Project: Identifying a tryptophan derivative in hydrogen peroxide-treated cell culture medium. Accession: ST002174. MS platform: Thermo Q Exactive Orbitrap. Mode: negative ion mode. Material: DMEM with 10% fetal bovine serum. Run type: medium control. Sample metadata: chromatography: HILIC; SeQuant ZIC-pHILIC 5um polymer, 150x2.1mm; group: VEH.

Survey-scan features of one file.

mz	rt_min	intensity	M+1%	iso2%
98.966	28.65	3.1e4	-	-
91.039	28.74	2.0e5	-	-
91.005	28.76	2.8e4	-	-
194.939	28.76	2.5e4	-	-
93.018	28.79	6.7e4	-	-
121.028	28.81	6.5e4	-	-
94.963	28.81	4.1e4	-	-
114.936	28.92	6.1e4	-	-
98.966	28.97	3.2e4	-	-
114.937	29.04	4.9e4	-	-
94.963	29.04	4.0e4	-	-
157.051	29.15	5.3e4	-	-
159.067	29.27	7.3e4	-	-
171.067	29.27	3.9e4	-	-
147.030	29.27	2.8e4	-	-
190.062	29.27	2.5e4	-	-
89.014	29.27	2.4e4	-	-
145.051	29.29	1.7e5	7	-
94.963	29.29	3.9e4	-	-
91.039	29.36	1.8e5	-	-
157.051	29.43	6.6e4	-	-
147.030	29.43	2.5e4	-	-
121.028	29.45	5.9e4	-	-
93.018	29.57	7.0e4	-	-
91.039	29.80	1.9e5	-	-
98.966	29.89	2.8e4	-	-
